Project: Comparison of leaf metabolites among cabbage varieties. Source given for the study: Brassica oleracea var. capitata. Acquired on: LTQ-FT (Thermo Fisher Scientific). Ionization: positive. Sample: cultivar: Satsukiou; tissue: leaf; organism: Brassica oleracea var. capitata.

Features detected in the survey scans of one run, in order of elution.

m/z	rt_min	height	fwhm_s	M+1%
379.043	22.33	8.7e3	47	-
611.263	22.33	7.5e3	32	-
223.447	22.37	9.6e3	18	-
540.594	22.37	8.3e3	22	-
626.279	22.37	8.2e3	20	-
1102.740	22.37	6.3e3	24	-
266.232	22.40	4.6e4	83	-
381.035	22.40	2.7e4	11	-
1140.655	22.40	1.5e4	130	-
938.328	22.43	2.6e4	10	31
812.422	22.43	1.2e4	38	-
1101.766	22.43	5.7e3	18	-
469.339	22.46	7.8e3	95	-
811.902	22.54	1.1e4	16	-
540.938	22.54	1.1e4	10	-
360.150	22.54	6.8e3	12	-
540.927	22.54	5.9e3	23	-
224.185	22.57	1.8e4	19	-
1102.620	22.57	8.0e3	28	-
239.212	22.57	7.9e3	40	-
640.285	22.57	7.1e3	34	-
353.170	22.64	2.9e4	9	-
309.997	22.64	1.3e4	36	-
308.000	22.64	1.3e4	30	-
469.347	22.64	6.5e3	14	-
1148.756	22.64	6.2e3	18	-
381.035	22.67	2.7e4	20	-
818.396	22.67	9.3e3	17	-
810.955	22.67	8.5e3	84	-
497.111	22.69	8.4e3	17	-
469.121	22.72	3.7e4	8	-
496.146	22.72	1.0e4	10	-
266.227	22.72	6.4e3	13	-
391.284	22.77	7.5e3	21	-
249.206	22.83	1.4e4	16	-
607.264	22.83	1.3e4	78	-
1123.597	22.83	9.0e3	80	-
381.035	22.86	2.9e4	14	-
411.137	22.86	1.8e4	14	-
914.348	22.86	1.1e4	12	-
308.000	22.89	1.4e4	16	-
963.462	22.92	2.0e4	10	-
628.188	22.92	1.8e4	10	-
683.124	22.92	1.5e4	11	-
914.317	22.92	1.5e4	11	49
628.227	22.92	9.3e3	11	-
381.028	22.92	7.0e3	33	-
306.100	22.95	3.9e4	13	-
320.112	22.95	2.8e4	11	-
351.155	22.95	2.0e4	10	-
224.185	22.95	1.4e4	11	-
681.127	22.95	1.3e4	11	-
198.185	23.04	1.2e4	39	-
294.264	23.04	1.1e4	36	-
1124.604	23.04	8.4e3	22	-
377.046	23.04	8.0e3	62	-
355.149	23.07	2.0e4	15	-
142.097	23.07	1.3e4	15	-
494.116	23.10	3.4e4	8	-
610.211	23.10	1.8e4	109	-
199.029	23.10	1.2e4	19	-
379.029	23.10	1.2e4	110	-
224.185	23.13	1.7e4	25	-
1118.765	23.13	8.0e3	30	-
665.207	23.16	3.8e4	8	-
811.901	23.16	1.1e4	24	-
381.035	23.19	2.8e4	26	-
541.282	23.22	1.4e4	12	-
531.138	23.27	3.9e4	10	-
772.301	23.27	2.1e4	8	-
469.360	23.27	1.0e4	17	-
267.236	23.27	1.0e4	12	-
540.927	23.27	8.4e3	29	-
532.166	23.30	4.0e4	8	-
532.183	23.30	3.4e4	8	-
1363.512	23.30	2.7e4	8	86
382.029	23.30	1.9e4	32	-
308.000	23.30	1.6e4	16	-
353.133	23.33	4.3e4	7	-
1187.530	23.33	2.5e4	12	137
1495.805	23.33	1.6e4	306	-
359.754	23.33	1.0e4	19	-
540.946	23.36	4.3e4	14	-
249.206	23.36	1.8e4	14	-
944.382	23.39	2.7e4	7	-
353.125	23.39	9.2e3	11	-
266.232	23.42	4.3e4	34	-
308.000	23.42	1.5e4	34	-
377.046	23.45	9.5e3	18	-
640.286	23.50	9.3e3	9	-
1120.651	23.53	7.2e3	12	-
199.029	23.57	7.8e3	11	-
492.207	23.60	4.1e4	8	-
1333.502	23.60	2.2e4	8	-
224.185	23.60	1.7e4	21	-
142.097	23.60	1.3e4	14	-
812.419	23.60	1.2e4	18	-
381.035	23.63	2.6e4	11	-
613.211	23.63	6.4e3	12	-
610.296	23.66	1.5e4	12	-
223.448	23.66	1.3e4	31	-
382.029	23.74	2.0e4	25	-
249.206	23.74	1.4e4	20	-
199.029	23.74	9.5e3	84	-
378.039	23.77	4.7e4	127	-
551.351	23.77	2.4e4	23	-
612.289	23.77	8.8e3	35	-
1147.755	23.81	1.9e4	21	-
198.185	23.81	1.5e4	23	-
324.207	23.81	7.1e3	10	-
1102.621	23.84	9.9e3	86	-
502.163	23.87	3.2e4	7	-
366.174	23.87	2.4e4	6	-
382.029	23.87	2.1e4	16	-
224.185	23.87	1.5e4	18	-
812.417	23.87	1.1e4	10	-
249.206	23.93	1.6e4	16	-
811.878	23.98	8.6e3	34	-
308.000	24.01	1.1e4	18	-
198.184	24.01	7.8e3	16	-
1104.705	24.04	8.3e3	25	-
772.251	24.07	1.6e4	11	-
772.228	24.07	1.4e4	10	-
223.448	24.07	9.8e3	25	-
249.206	24.14	1.5e4	10	-
142.097	24.14	9.8e3	21	-
540.604	24.14	7.8e3	12	-
239.212	24.17	7.6e3	37	-
811.440	24.17	6.2e3	23	-
474.233	24.22	3.5e4	9	-
382.029	24.22	2.4e4	27	-
381.035	24.25	3.0e4	41	-
294.263	24.25	1.1e4	63	-
812.420	24.25	1.0e4	25	-
540.927	24.25	6.2e3	20	-
903.292	24.28	3.3e4	8	-
1118.764	24.28	1.1e4	43	-
541.614	24.28	9.3e3	18	-
207.159	24.28	7.5e3	22	-
610.296	24.31	1.4e4	31	-
198.185	24.31	1.1e4	25	-
142.097	24.31	7.8e3	16	-
819.413	24.34	8.7e3	41	-
501.160	24.37	3.3e4	7	-
742.255	24.37	2.2e4	10	-
610.274	24.37	1.7e4	83	-
612.291	24.37	7.9e3	23	-
378.017	24.37	6.7e3	14	-
380.037	24.45	1.4e4	25	-
1104.705	24.45	1.1e4	125	-
382.020	24.45	5.8e3	23	-
818.895	24.49	6.8e3	14	-
457.290	24.52	5.0e4	14	-
249.206	24.52	1.9e4	18	-
539.627	24.52	1.3e4	9	-
391.284	24.52	8.9e3	8	-
1118.796	24.52	5.7e3	16	-
359.751	24.58	1.4e4	33	-
818.396	24.58	1.3e4	16	-
269.813	24.58	1.2e4	35	-
198.185	24.58	1.1e4	39	-
611.264	24.58	7.0e3	16	-
381.035	24.61	3.1e4	21	-
359.746	24.61	1.2e4	37	-
626.279	24.61	9.0e3	16	-
810.346	24.61	8.9e3	18	-
308.000	24.64	1.7e4	29	-
249.206	24.69	1.4e4	23	-
1124.602	24.69	6.6e3	52	-
609.234	24.72	1.0e4	132	-
810.954	24.76	8.5e3	38	-
469.360	24.76	7.6e3	19	-
382.029	24.79	2.2e4	29	-
223.453	24.79	1.1e4	17	-
266.228	24.82	8.6e3	170	-
612.207	24.85	3.6e4	27	-
1146.752	24.85	3.1e4	25	-
610.211	24.85	2.1e4	31	29
1118.764	24.85	1.2e4	14	39
811.901	24.85	8.2e3	25	-
1120.647	24.85	6.5e3	36	-
818.914	24.88	2.4e4	69	-
608.136	24.88	2.0e4	9	-
224.185	24.88	2.0e4	29	-
540.939	24.93	1.2e4	7	-
541.280	24.96	2.2e4	44	-
611.263	24.96	6.9e3	55	-
539.625	24.99	1.2e4	18	-
833.517	24.99	8.8e3	20	-
294.263	24.99	6.4e3	12	-
551.351	25.02	2.2e4	22	-
308.000	25.02	1.7e4	18	-
812.420	25.02	1.1e4	27	-
811.442	25.02	8.2e3	54	-
249.206	25.06	1.4e4	34	-
381.035	25.09	2.9e4	35	-
382.029	25.09	2.1e4	19	-
309.997	25.12	1.5e4	105	-
198.185	25.12	1.2e4	20	-
199.029	25.12	7.8e3	27	-
737.213	25.17	4.2e4	13	-
377.048	25.17	8.1e3	46	-
978.262	25.20	3.3e4	13	49
224.185	25.20	1.8e4	25	-
610.295	25.24	1.3e4	22	-
811.876	25.27	6.7e3	74	-
142.097	25.30	9.8e3	21	-
379.029	25.34	1.2e4	135	-
811.400	25.42	2.3e4	82	-
198.185	25.45	1.1e4	17	-
834.408	25.45	1.0e4	24	-
379.043	25.45	8.1e3	17	-
493.117	25.48	1.7e4	104	-
382.029	25.51	2.2e4	42	-
224.185	25.51	1.7e4	10	-
948.256	25.55	3.1e4	11	39
249.206	25.63	1.6e4	19	-
819.416	25.63	1.1e4	17	-
1102.623	25.66	7.8e3	46	-
609.316	25.66	6.0e3	22	-
224.185	25.70	1.7e4	22	-
1120.649	25.70	1.0e4	20	-
266.234	25.70	6.8e3	21	-
978.322	25.73	3.5e4	8	-
810.874	25.76	4.1e4	1080	-
199.029	25.76	1.5e4	27	-
811.439	25.76	1.0e4	58	-
267.236	25.76	6.8e3	15	-
812.419	25.79	1.6e4	18	-
359.747	25.79	1.3e4	22	-
811.902	25.79	1.1e4	22	-
376.020	25.79	5.7e3	33	-
469.339	25.82	8.9e3	184	-
1123.718	25.82	8.8e3	40	-
308.000	25.87	1.7e4	42	-
198.185	25.87	1.2e4	35	-
810.955	25.87	1.0e4	33	-
610.273	25.91	2.4e4	38	-
707.186	25.91	1.8e4	13	-
833.517	25.94	9.7e3	15	-
541.281	25.97	2.4e4	58	-
380.037	25.97	1.8e4	8	-
540.604	25.97	1.1e4	35	-
1123.598	26.00	1.1e4	102	-
834.909	26.04	1.1e4	18	-
378.017	26.04	1.0e4	49	-
610.305	26.07	9.9e3	33	-
610.295	26.12	1.2e4	21	-
340.211	26.15	2.3e4	8	-
142.097	26.18	1.2e4	23	-
726.326	26.21	7.1e3	38	-
430.170	26.24	3.9e4	11	-
818.396	26.24	9.5e3	22	-
382.029	26.28	2.0e4	21	-
469.361	26.31	8.5e3	19	-
224.185	26.36	2.4e4	20	-
308.000	26.36	1.6e4	29	-
381.035	26.39	3.4e4	42	-
249.206	26.39	1.9e4	27	-
381.026	26.39	5.7e3	29	-
382.029	26.42	2.6e4	24	-
142.097	26.42	1.3e4	22	-
235.185	26.42	6.8e3	40	-
551.351	26.45	2.6e4	10	-
540.928	26.45	8.8e3	59	-
609.236	26.45	5.8e3	20	-
207.159	26.49	1.9e4	13	-
224.182	26.49	1.1e4	11	-
376.042	26.52	4.7e4	287	-
224.185	26.52	4.5e4	15	-
1119.657	26.52	1.1e4	15	-
391.284	26.52	8.4e3	16	-
380.038	26.55	1.4e4	18	-
376.020	26.55	7.0e3	38	-
545.943	26.60	9.2e3	18	-
381.035	26.63	2.9e4	25	-
1102.621	26.63	1.1e4	62	-
324.207	26.63	7.7e3	75	-
378.016	26.63	6.2e3	32	-
309.997	26.66	1.5e4	56	-
539.619	26.66	1.3e4	36	-
1121.730	26.70	1.4e4	27	-
737.194	26.70	9.1e3	8	-
381.038	26.73	1.9e4	15	-
308.000	26.73	1.4e4	30	-
812.420	26.73	1.0e4	23	-
811.877	26.73	1.0e4	40	-
223.457	26.73	8.7e3	32	-
381.026	26.76	7.0e3	31	-
811.439	26.76	7.0e3	44	-
249.206	26.81	1.6e4	31	-
540.604	26.81	1.1e4	46	-
239.212	26.81	9.6e3	66	-
199.029	26.84	1.7e4	31	-
359.753	26.84	1.0e4	25	-
266.227	26.84	8.5e3	145	-
707.217	26.91	5.0e4	8	-
378.017	26.91	6.8e3	29	-
382.029	26.94	2.6e4	23	-
142.097	26.97	1.4e4	60	-
308.000	26.97	1.4e4	25	-
1147.757	27.01	1.1e4	25	-
640.286	27.01	1.0e4	11	-
1123.718	27.01	9.6e3	60	-
1118.763	27.01	8.2e3	21	-
378.039	27.09	4.9e4	120	-
1104.703	27.09	1.1e4	31	-
1124.603	27.12	6.7e3	16	-
470.344	27.12	6.1e3	15	-
249.206	27.15	1.7e4	33	-
819.414	27.15	1.1e4	47	-
726.377	27.15	6.9e3	13	-
541.280	27.19	2.8e4	31	-
1101.736	27.19	1.4e4	54	-
381.035	27.22	3.2e4	15	-
812.421	27.22	9.8e3	15	-
657.264	27.25	7.1e3	20	-
266.232	27.30	4.7e4	86	-
376.021	27.30	9.0e3	75	-
382.029	27.33	1.8e4	15	-
249.206	27.33	1.6e4	14	-
308.000	27.40	1.5e4	18	-
1119.768	27.40	9.2e3	29	-
611.263	27.40	7.5e3	95	-
737.228	27.43	1.9e4	19	-
726.326	27.46	9.9e3	64	-
843.453	27.46	8.4e3	42	-
611.214	27.46	7.1e3	25	-
224.185	27.49	2.0e4	29	-
540.593	27.49	1.0e4	22	-
1141.654	27.49	8.2e3	25	-
609.316	27.54	7.0e3	29	-
1124.599	27.57	8.3e3	87	-
382.029	27.60	2.5e4	25	-
308.000	27.67	2.0e4	9	-
381.035	27.70	3.2e4	49	-
142.097	27.70	1.2e4	31	-
379.044	27.70	1.2e4	44	-
811.439	27.70	7.0e3	15	-
249.206	27.73	2.3e4	11	-
818.396	27.78	8.9e3	17	-
545.943	27.78	8.7e3	41	-
376.042	27.81	4.6e4	58	-
540.605	27.81	1.9e4	18	-
810.372	27.88	5.0e4	1075	-
540.926	27.88	8.0e3	24	-
1102.739	27.88	8.0e3	20	-
810.436	27.91	1.8e4	314	-
239.212	27.91	9.8e3	40	-
833.516	27.94	6.2e3	38	-
380.037	28.02	1.5e4	38	-
359.750	28.05	1.3e4	37	-
1118.764	28.05	1.0e4	50	-
224.185	28.09	1.8e4	25	-
539.623	28.09	1.7e4	38	-
379.029	28.09	1.4e4	35	-
269.812	28.09	1.1e4	12	-
612.289	28.12	9.9e3	107	-
657.265	28.12	8.7e3	8	-
810.453	28.18	1.1e4	31	-
142.097	28.18	8.7e3	25	-
382.029	28.22	2.2e4	24	-
1147.756	28.22	1.1e4	23	-
709.480	28.30	1.2e4	91	-
726.327	28.30	8.1e3	20	-
241.074	28.33	1.1e4	62	-
377.047	28.33	8.6e3	18	-
142.097	28.36	1.1e4	18	-
811.440	28.36	6.0e3	21	-
266.232	28.39	4.6e4	62	-
224.185	28.39	2.2e4	27	-
811.903	28.39	1.4e4	53	-
579.269	28.39	1.2e4	14	-
1123.718	28.39	9.5e3	18	-
381.035	28.43	3.0e4	27	-
269.815	28.43	1.2e4	23	-
469.353	28.46	4.8e4	23	-
249.206	28.46	1.7e4	16	-
142.097	28.50	9.7e3	16	-
378.017	28.50	8.3e3	42	-
541.281	28.54	2.4e4	37	-
241.074	28.57	1.5e4	32	-
207.159	28.57	8.4e3	31	-
376.020	28.57	5.7e3	31	-
382.029	28.60	2.4e4	23	-
359.750	28.60	1.3e4	29	-
249.206	28.63	1.7e4	14	-
1495.794	28.67	1.7e4	143	-
812.419	28.70	1.3e4	83	-
540.957	28.70	6.6e3	19	-
1139.574	28.70	5.9e3	11	-
142.097	28.75	1.3e4	44	-
239.212	28.75	8.2e3	18	-
551.330	28.78	5.9e3	17	-
224.185	28.81	1.7e4	31	-
1141.659	28.81	1.4e4	19	-
359.754	28.81	1.3e4	15	-
610.274	28.84	1.8e4	38	-
308.000	28.84	1.7e4	61	-
810.938	28.84	1.6e4	247	-
